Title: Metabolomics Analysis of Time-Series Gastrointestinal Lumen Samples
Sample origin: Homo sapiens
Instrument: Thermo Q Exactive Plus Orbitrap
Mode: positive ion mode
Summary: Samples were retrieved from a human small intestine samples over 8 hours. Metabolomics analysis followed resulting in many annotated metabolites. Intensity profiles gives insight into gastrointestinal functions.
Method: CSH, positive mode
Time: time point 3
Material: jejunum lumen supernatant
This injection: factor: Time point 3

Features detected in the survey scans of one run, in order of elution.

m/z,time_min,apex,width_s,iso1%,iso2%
214.958,10.16,1.7e5,11,-,-
199.181,10.16,1.0e5,58,-,-
214.151,10.17,5.0e5,3,-,-
214.144,10.17,3.1e5,4,-,-
153.139,10.17,2.9e5,142,-,-
196.160,10.17,1.4e5,5,-,-
352.247,10.17,1.4e5,8,-,-
196.181,10.18,1.8e5,13,-,-
786.843,10.18,1.4e5,4,-,-
150.027,10.19,2.4e5,63,-,-
198.197,10.19,1.3e5,4,-,-
214.113,10.19,2.2e5,7,-,-
398.899,10.21,1.1e5,4,-,-
304.262,10.23,1.9e5,33,-,-
220.168,10.23,1.1e5,5,-,-
228.197,10.23,9.9e4,4,-,-
399.396,10.24,1.5e5,3,-,-
469.330,10.24,1.4e5,3,-,-
197.168,10.24,1.1e5,17,-,-
139.123,10.25,7.3e5,11,-,-
140.998,10.27,1.2e5,4,-,-
214.116,10.28,1.9e5,7,-,-
372.321,10.28,1.1e5,3,-,-
366.374,10.28,1.4e5,14,-,-
414.870,10.28,1.1e5,3,-,-
237.077,10.29,1.9e5,27,-,-
209.202,10.29,1.8e5,5,-,-
196.222,10.29,1.0e5,5,-,-
214.145,10.30,6.2e5,5,-,-
196.119,10.30,1.2e5,19,-,-
287.180,10.30,1.0e5,3,-,-
196.159,10.31,1.7e5,6,-,-
181.170,10.31,1.5e5,2,-,-
431.919,10.31,1.0e5,2,-,-
196.180,10.31,1.4e5,10,-,-
140.998,10.31,1.1e5,4,-,-
285.291,10.31,1.0e5,5,-,-
178.135,10.32,1.4e5,8,-,-
159.027,10.32,1.1e5,6,-,-
214.066,10.34,2.0e5,11,-,-
